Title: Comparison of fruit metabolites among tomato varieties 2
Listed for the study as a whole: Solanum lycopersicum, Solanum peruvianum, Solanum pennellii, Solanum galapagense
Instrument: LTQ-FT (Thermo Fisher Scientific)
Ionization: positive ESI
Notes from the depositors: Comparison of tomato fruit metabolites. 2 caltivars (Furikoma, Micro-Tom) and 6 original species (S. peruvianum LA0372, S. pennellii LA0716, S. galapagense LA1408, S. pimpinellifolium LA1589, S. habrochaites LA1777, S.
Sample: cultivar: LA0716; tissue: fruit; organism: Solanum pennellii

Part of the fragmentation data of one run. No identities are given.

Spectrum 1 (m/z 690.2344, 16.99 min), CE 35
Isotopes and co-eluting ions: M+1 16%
     mass  Relative
  346.207        18
  382.422        18
  561.102        21
  563.221        23
  616.460        33
  619.235       100
  620.439        45
  672.306        53
  673.195        84
  674.318        28

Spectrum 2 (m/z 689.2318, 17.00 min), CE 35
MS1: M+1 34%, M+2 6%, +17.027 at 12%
     mass  Relative
  521.141        10
  561.241        26
  578.269        13
  590.407         9
  601.116        11
  615.671        11
  618.265       100
  661.317        17
  671.293        78
  672.393        64

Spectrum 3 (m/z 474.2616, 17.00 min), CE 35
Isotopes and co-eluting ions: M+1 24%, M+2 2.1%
     mass  Relative
  165.119        10
  222.111       100
  236.215         8
  293.224         4
  456.255         7
  457.204        24

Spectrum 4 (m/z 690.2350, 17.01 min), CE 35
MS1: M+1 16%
     mass  Relative
  561.443        20
  601.191        20
  615.512        22
  618.385        46
  619.341       100
  620.335        34
  662.059        27
  671.492        27
  672.432        99
  673.388        95

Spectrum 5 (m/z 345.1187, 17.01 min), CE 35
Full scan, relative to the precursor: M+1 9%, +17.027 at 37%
     mass  Relative
  165.189        44
  183.056        59
  249.089        60
  283.266        44
  291.180        79
  308.965        50
  310.107        41
  327.109       100
  330.318        46
  337.282        35

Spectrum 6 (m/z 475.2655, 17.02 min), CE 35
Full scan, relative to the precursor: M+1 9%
     mass  Relative
  165.036         9
  166.166         6
  222.156       100
  223.152        78
  236.165         6
  237.214         8
  294.215         4
  457.260        15
  458.291        38

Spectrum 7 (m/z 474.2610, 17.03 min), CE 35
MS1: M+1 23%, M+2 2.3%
     mass  Relative
  165.137         9
  222.104       100
  236.202         7
  253.218         3
  456.376         9
  457.360        24

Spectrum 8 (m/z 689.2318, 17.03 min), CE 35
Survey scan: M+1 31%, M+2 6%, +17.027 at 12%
     mass  Relative
  561.409        16
  578.283        20
  590.190        20
  601.170        12
  618.299        71
  645.489        16
  661.404        37
  671.303       100
  672.335        69
  673.700        12

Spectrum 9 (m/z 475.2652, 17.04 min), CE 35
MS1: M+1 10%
     mass  Relative
  165.017        13
  166.176         4
  222.164       100
  223.160        74
  236.212         7
  237.185         7
  293.336         4
  294.261         4
  457.260        16
  458.354        39

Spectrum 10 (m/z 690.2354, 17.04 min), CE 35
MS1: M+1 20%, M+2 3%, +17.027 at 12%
     mass  Relative
  411.006        13
  428.169        12
  486.008        11
  504.133        19
  562.198        27
  591.268        18
  619.285        38
  633.072        11
  672.152       100
  673.156        56

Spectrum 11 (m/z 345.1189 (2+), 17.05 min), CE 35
     mass  Relative
  183.094        49
  210.020        14
  230.936        21
  249.123       100
  291.006        48
  309.960        34
  317.161        42
  326.171        20
  327.084        30
  337.392        24

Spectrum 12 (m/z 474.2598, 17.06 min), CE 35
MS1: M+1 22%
     mass  Relative
  165.133        10
  222.123       100
  236.179         7
  456.372         8
  457.300        20

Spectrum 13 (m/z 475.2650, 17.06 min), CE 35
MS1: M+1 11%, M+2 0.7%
     mass  Relative
  165.078        13
  166.101         6
  222.153       100
  223.123        95
  236.242         8
  237.201         6
  294.209         5
  311.321         4
  457.275        16
  458.252        45

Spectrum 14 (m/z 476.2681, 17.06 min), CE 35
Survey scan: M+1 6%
     mass  Relative
  165.046        12
  166.052         8
  167.150         5
  222.148        88
  223.138       100
  224.147        77
  237.103         8
  238.104         7
  458.351        22
  459.327        54

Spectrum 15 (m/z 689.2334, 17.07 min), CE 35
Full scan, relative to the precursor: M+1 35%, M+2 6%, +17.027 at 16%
     mass  Relative
  590.233        14
  591.252        19
  601.429        17
  614.210        24
  618.313       100
  645.616        14
  646.673        16
  661.430        35
  671.234        98
  672.252        70

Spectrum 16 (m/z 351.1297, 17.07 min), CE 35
     mass  Relative
  204.109         7
  223.019        30
  231.057        24
  234.902         8
  245.062        12
  249.290        44
  257.057         8
  292.845        29
  303.003        35
  333.089       100

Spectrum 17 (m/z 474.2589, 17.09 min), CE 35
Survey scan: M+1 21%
     mass  Relative
  165.155         9
  222.110       100
  236.178         8
  293.293         4
  456.384         9
  457.267        18

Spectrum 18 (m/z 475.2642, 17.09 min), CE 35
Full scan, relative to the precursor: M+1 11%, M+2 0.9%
     mass  Relative
  165.118         9
  166.167         5
  222.108       100
  223.244        73
  236.193         6
  237.297         8
  293.234         4
  457.243        13
  458.323        39

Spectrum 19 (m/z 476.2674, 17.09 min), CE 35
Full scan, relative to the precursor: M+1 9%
     mass  Relative
  165.166        10
  166.094         8
  222.101        79
  223.130       100
  224.129        64
  236.163         6
  237.228         6
  238.243         5
  458.297        18
  459.270        56

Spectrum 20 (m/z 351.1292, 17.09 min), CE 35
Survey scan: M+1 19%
     mass  Relative
  231.200        53
  251.281        21
  254.935        11
  276.929        25
  280.115        18
  290.212        11
  319.309        19
  333.072        62
  334.380        18
  341.799       100

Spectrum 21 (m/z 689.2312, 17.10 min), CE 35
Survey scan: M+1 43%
     mass  Relative
  428.094        10
  441.192        13
  561.126        17
  600.371         9
  618.291        71
  661.341        33
  671.312       100
  672.337        25
  673.578        11
  675.108        10

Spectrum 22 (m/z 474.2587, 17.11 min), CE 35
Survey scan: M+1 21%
     mass  Relative
  165.096         9
  222.093       100
  236.111         7
  293.312         3
  310.209         3
  456.369        10
  457.274        22

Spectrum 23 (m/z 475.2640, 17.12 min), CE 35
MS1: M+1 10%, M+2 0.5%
     mass  Relative
  165.082        11
  166.217         5
  222.134       100
  223.130        77
  236.150         8
  237.225         5
  254.243         3
  294.329         4
  457.380        12
  458.360        33

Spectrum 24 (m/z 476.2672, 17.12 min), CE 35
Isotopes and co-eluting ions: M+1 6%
     mass  Relative
  165.118        11
  166.150         9
  222.108        85
  223.144       100
  224.221        62
  236.249         5
  237.215         8
  238.212         6
  458.307        19
  459.225        59

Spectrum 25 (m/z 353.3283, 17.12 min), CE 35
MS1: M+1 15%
     mass  Relative
  208.266       100
  296.320         4
  335.351        66
  336.374        43
  344.298         6

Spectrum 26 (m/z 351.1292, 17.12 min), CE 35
     mass  Relative
  189.193         3
  231.127        11
  264.953         8
  273.043         6
  283.043         5
  305.232         5
  308.062         7
  315.116         9
  333.231       100
  341.759        50

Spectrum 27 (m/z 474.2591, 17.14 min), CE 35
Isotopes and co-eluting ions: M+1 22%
     mass  Relative
  165.150         9
  222.100       100
  236.156         8
  293.158         4
  456.256         8
  457.214        23

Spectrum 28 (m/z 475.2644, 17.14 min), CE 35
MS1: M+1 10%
     mass  Relative
  165.041        11
  166.180         5
  222.148       100
  223.146        91
  236.087         7
  237.142        10
  253.288         3
  293.330         4
  457.361        20
  458.373        43

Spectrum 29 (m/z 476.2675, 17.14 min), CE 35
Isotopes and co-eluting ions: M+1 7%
     mass  Relative
  165.074        14
  166.112         9
  222.123        85
  223.142       100
  224.236        73
  236.186         8
  237.232         7
  238.206         7
  458.415        26
  459.346        55

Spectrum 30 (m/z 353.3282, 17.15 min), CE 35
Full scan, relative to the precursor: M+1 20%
     mass  Relative
  207.207         9
  208.204        29
  279.339       100
  335.315        16
  336.322        12

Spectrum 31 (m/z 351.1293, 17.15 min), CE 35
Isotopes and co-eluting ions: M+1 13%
     mass  Relative
  231.190        26
  235.008        20
  280.176        25
  289.281        18
  304.948        29
  308.306        18
  310.237        17
  333.168       100
  334.070        15
  341.662        22

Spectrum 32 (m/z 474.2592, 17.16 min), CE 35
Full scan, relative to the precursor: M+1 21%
     mass  Relative
  165.053         9
  222.115       100
  236.256         7
  293.244         4
  456.258         7
  457.292        21

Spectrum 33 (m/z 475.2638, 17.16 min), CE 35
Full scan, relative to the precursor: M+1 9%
     mass  Relative
  165.078        12
  166.107         7
  222.135       100
  223.128        87
  236.114         6
  237.261         7
  294.250         4
  457.276        12
  458.290        43

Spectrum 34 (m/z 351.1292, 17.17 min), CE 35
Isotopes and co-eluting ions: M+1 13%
     mass  Relative
  265.102         6
  277.254        26
  285.242         6
  289.016         8
  292.031        10
  314.949        12
  333.149       100
  336.808         6
  341.905         8
  342.772        11

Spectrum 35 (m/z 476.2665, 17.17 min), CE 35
     mass  Relative
  165.109        11
  166.196         8
  167.147         6
  222.134        86
  223.151       100
  224.225        75
  236.146         6
  237.120         7
  458.327        22
  459.301        62

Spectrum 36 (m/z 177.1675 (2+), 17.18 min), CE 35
     mass  Relative
  151.190        17
  168.689       100
  203.239        28

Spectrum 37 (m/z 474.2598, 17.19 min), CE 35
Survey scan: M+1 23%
     mass  Relative
  165.122         9
  222.160       100
  236.264         7
  253.312         3
  293.184         4
  456.338         8
  457.269        22

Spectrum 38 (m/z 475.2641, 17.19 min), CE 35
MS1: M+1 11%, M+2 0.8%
     mass  Relative
  165.128        10
  166.104         5
  222.170       100
  223.164        84
  236.273         7
  237.231         7
  293.276         4
  311.364         4
  457.410        14
  458.300        40

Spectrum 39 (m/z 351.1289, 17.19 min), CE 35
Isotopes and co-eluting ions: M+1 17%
     mass  Relative
  175.170        22
  239.050        14
  261.001        18
  271.111        26
  285.047        33
  294.194        19
  305.078        17
  320.933        14
  333.209        90
  342.065       100

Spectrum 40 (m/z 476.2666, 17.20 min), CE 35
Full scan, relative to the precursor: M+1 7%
     mass  Relative
  165.064        13
  166.154         7
  222.186        85
  223.158       100
  224.246        70
  236.209         7
  237.189         7
  238.237         7
  458.381        20
  459.304        58

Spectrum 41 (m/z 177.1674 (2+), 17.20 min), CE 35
     mass  Relative
  151.128        18
  168.713       100
  203.217        25

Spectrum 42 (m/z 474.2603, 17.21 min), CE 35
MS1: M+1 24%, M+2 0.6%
     mass  Relative
  165.108         9
  222.088       100
  236.109         7
  293.339         4
  456.372         8
  457.267        24

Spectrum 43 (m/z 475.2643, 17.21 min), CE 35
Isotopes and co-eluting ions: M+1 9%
     mass  Relative
  165.096         9
  166.147         5
  222.149       100
  223.195        87
  236.141         6
  237.172         9
  293.360         4
  294.345         4
  457.248        18
  458.264        33

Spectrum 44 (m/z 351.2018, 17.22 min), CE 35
     mass  Relative
  153.080        19
  163.079        19
  170.811        17
  274.953        27
  277.322        33
  301.041        19
  320.887        40
  333.273       100
  334.079        26
  341.978        24

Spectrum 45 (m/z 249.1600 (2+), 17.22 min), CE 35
     mass  Relative
  131.142        17
  222.137         4
  240.701       100
  276.308         3
  367.249        19

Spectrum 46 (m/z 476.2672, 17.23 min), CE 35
     mass  Relative
  165.152        11
  166.186         6
  222.143        81
  223.163       100
  224.219        69
  236.116         8
  237.227         7
  238.281         7
  458.234        22
  459.276        54

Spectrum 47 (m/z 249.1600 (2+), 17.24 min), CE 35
     mass  Relative
  131.083        14
  222.152         4
  240.694       100
  276.311         3
  367.265        18

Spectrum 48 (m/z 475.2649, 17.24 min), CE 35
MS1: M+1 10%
     mass  Relative
  165.079        13
  166.187         6
  222.127       100
  223.127        85
  236.130         7
  237.090         8
  293.273         4
  294.305         4
  457.368        14
  458.281        41

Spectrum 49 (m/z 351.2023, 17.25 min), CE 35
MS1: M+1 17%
     mass  Relative
  175.191        11
  254.219        12
  261.089        17
  263.141        42
  267.315        27
  284.227        15
  286.232        11
  327.724        29
  333.302        47
  341.943       100

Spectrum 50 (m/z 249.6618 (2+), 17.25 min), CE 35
     mass  Relative
  131.087        16
  240.813       100
  367.276        16
  368.309         4

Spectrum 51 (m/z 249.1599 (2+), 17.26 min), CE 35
     mass  Relative
  131.065        18
  222.175         4
  240.731       100
  276.208         3
  367.277        18

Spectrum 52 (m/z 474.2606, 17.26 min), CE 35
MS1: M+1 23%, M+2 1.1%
     mass  Relative
  165.087         9
  222.106       100
  236.247         9
  293.324         4
  456.405         9
  457.351        26

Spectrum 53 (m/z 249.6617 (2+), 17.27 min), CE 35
     mass  Relative
  131.185        16
  222.119         3
  240.799       100
  367.313        16

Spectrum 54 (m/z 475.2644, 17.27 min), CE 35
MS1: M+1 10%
     mass  Relative
  165.111        10
  166.204         6
  222.126       100
  223.128        76
  236.156         6
  237.212         7
  294.182         5
  457.249        14
  458.296        41

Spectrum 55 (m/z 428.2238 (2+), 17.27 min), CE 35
     mass  Relative
  240.724        20
  249.152       100
  249.821         7
  367.422         5
  497.346         5

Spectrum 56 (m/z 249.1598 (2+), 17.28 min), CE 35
     mass  Relative
  131.144        20
  222.234         4
  240.620       100
  241.265         8
  367.270        21

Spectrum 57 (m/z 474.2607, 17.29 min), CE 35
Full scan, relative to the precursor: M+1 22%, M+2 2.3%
     mass  Relative
  165.152         9
  222.074       100
  236.239         8
  456.350         9
  457.284        20

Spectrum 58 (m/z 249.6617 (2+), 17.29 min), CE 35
     mass  Relative
  131.155        14
  240.784       100
  367.316        17

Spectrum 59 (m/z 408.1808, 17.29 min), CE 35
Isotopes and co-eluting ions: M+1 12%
     mass  Relative
  162.079        11
  262.011        46
  279.116       100
  333.150        13
  390.132         4

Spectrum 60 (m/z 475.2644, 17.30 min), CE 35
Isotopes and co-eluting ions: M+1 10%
     mass  Relative
  165.126         9
  166.175         4
  222.087       100
  223.106        81
  236.232         5
  237.254         6
  293.134         4
  294.290         5
  457.300        15
  458.273        39

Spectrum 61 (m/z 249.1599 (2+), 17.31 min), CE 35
     mass  Relative
  131.064        16
  222.107         3
  240.681       100
  367.290        19

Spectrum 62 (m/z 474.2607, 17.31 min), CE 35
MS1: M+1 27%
     mass  Relative
  165.110         9
  222.145       100
  236.143         7
  293.286         3
  456.418        11
  457.250        22

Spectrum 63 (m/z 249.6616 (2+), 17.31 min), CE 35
     mass  Relative
  131.060        15
  222.163         4
  240.777       100
  367.267        16
  368.361         4

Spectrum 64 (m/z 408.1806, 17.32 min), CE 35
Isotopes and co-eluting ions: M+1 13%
     mass  Relative
  162.069        14
  262.052        44
  279.099       100
  333.258        13

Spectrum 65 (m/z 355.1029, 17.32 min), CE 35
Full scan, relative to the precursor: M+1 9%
     mass  Relative
  112.122         9
  163.095        39
  193.052         5
  210.270         5
  250.012        17
  279.267        10
  281.348        14
  336.366        12
  337.193        16
  346.261       100

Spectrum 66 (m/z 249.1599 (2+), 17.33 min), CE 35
     mass  Relative
  131.065        15
  222.069         4
  240.667       100
  276.252         4
  367.291        18

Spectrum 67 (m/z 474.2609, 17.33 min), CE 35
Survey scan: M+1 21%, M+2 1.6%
     mass  Relative
  165.184        10
  222.173       100
  236.205         7
  293.282         4
  456.231         9
  457.238        23

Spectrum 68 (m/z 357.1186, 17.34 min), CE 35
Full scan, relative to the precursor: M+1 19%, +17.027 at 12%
     mass  Relative
  165.061       100
  339.112        94

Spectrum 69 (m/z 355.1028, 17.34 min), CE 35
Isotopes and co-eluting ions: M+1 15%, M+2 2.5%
     mass  Relative
  142.171         9
  163.039        71
  249.771        18
  281.301        21
  309.191         8
  310.008         7
  336.853        23
  337.729         8
  346.147       100
  346.871        16

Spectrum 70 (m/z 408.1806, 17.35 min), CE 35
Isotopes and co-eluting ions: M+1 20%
     mass  Relative
  162.031        12
  262.039        40
  279.073       100
  333.206        12
  390.247         3

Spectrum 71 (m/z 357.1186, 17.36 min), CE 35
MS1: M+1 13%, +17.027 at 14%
     mass  Relative
  165.109       100
  339.085        97

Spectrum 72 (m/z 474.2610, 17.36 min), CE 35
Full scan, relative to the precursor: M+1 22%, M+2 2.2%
     mass  Relative
  165.088         9
  222.126       100
  236.211         6
  293.231         3
  456.269         7
  457.233        24

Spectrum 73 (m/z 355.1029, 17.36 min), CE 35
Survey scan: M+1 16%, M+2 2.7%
     mass  Relative
  111.965         9
  129.131        14
  133.882        10
  163.147        47
  203.247         8
  280.296        36
  291.286         8
  336.738        25
  345.750        40
  346.352       100

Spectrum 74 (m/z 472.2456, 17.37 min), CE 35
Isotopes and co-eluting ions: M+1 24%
     mass  Relative
  222.229        24
  293.215         6
  310.298        10
  373.260         4
  383.196        13
  397.191        11
  401.245        10
  454.287        40
  455.279       100
  456.342         6

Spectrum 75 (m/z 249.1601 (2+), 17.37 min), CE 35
     mass  Relative
  131.110        16
  173.101         5
  222.164         5
  240.675       100
  276.285         3
  367.363        20

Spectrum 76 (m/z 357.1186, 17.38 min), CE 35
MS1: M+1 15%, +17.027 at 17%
     mass  Relative
  165.108       100
  339.120        96

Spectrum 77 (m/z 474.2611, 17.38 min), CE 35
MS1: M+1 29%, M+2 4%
     mass  Relative
  165.057        10
  222.139       100
  236.185         7
  293.268         4
  456.248        11
  457.213        25

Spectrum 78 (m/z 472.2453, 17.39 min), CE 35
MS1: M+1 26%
     mass  Relative
  222.098        21
  293.231         4
  310.327         6
  373.177         5
  383.181        11
  397.194        11
  401.210        11
  454.289        42
  455.222       100
  456.249         6

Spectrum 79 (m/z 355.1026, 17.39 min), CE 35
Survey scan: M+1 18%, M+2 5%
     mass  Relative
  163.130        47
  193.043        11
  272.976         9
  281.340        11
  291.042        13
  309.036        16
  309.987         9
  337.196        27
  338.411         8
  346.073       100

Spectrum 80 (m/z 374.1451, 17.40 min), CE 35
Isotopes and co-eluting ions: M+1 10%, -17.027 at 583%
     mass  Relative
  356.999       100
  364.421         4

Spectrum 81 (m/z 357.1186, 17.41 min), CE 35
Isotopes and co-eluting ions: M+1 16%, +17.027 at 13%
     mass  Relative
  165.087       100
  339.121        96

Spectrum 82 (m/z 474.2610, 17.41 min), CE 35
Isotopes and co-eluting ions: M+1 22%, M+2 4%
     mass  Relative
  165.179         9
  222.124       100
  236.288         7
  293.212         3
  456.234         8
  457.206        24

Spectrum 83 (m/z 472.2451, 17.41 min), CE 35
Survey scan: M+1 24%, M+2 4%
     mass  Relative
  222.157        14
  310.319         6
  373.263         3
  383.203        12
  397.209        12
  401.223        13
  454.233        41
  455.232       100
  456.226         5

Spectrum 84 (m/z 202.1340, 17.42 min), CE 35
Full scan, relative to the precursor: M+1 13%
     mass  Relative
  130.160         4
  142.160        28
  156.092         9
  159.169         6
  166.132         4
  167.076       100
  174.085        17
  174.990        13
  184.098        11
  185.156        10

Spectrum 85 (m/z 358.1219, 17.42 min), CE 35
     mass  Relative
  165.107        50
  166.141        53
  340.135       100

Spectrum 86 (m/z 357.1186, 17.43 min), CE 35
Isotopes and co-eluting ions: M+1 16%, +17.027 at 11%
     mass  Relative
  165.039       100
  339.088       100

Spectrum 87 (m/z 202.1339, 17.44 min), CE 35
     mass  Relative
   85.012         4
  124.153         6
  130.117         6
  138.086         4
  156.156         3
  167.114       100
  174.058        14
  175.124        11
  184.044        10
  185.020         8

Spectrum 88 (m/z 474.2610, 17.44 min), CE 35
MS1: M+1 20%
     mass  Relative
  165.148         9
  222.104       100
  236.229         8
  253.144         3
  293.160         4
  456.231         8
  457.304        26

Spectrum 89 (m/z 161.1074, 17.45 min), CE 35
     mass  Relative
  144.127       100

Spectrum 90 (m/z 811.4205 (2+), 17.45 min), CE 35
     mass  Relative
  666.257        14
  680.217        44
  680.854        21
  722.929        18
  736.780       100
  737.494        32
  788.477        25
 1164.453        11
 1165.532        22
 1222.518        10

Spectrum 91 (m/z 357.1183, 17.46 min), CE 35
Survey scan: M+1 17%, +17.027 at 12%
     mass  Relative
  165.168        95
  339.134       100

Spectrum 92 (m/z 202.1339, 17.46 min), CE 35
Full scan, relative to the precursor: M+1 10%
     mass  Relative
  130.090        17
  131.135        21
  160.094        77
  166.051        17
  167.205       100
  174.056        34
  174.842        11
  184.094        22
  185.101        18
  192.779        12

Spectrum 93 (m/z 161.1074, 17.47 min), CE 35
     mass  Relative
  144.128       100

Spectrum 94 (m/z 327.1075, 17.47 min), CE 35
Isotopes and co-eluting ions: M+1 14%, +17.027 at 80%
     mass  Relative
  174.948        19
  177.211        16
  215.079        19
  233.232        11
  251.029       100
  270.212         9
  283.215        11
  284.129        26
  309.126        17
  318.365        23

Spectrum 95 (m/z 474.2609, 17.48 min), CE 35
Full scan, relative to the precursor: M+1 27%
     mass  Relative
  165.040        10
  222.131       100
  236.235         8
  293.317         3
  456.379        11
  457.259        21

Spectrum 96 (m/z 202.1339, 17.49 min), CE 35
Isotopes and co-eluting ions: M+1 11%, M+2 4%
     mass  Relative
  107.022        14
  130.110        31
  131.174        25
  160.119        59
  166.081        31
  167.168       100
  174.062        76
  174.999        43
  184.021        42
  192.983        38

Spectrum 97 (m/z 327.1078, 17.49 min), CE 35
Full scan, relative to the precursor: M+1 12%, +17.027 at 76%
     mass  Relative
  133.093        24
  165.122        14
  175.015        30
  215.194        16
  233.044        22
  250.886       100
  283.032        14
  284.077        22
  309.221        51
  318.357        14

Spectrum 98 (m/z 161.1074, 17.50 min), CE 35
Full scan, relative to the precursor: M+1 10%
     mass  Relative
  144.109       100

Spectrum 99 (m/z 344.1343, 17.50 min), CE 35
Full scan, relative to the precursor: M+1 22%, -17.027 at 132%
     mass  Relative
  147.057        66
  165.174       100
  180.062         8
  181.941         7
  308.380         3
  309.045        14

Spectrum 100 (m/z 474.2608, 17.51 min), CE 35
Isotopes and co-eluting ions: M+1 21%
     mass  Relative
  165.158         9
  222.089       100
  236.205         8
  293.177         4
  310.260         3
  456.286         8
  457.221        22
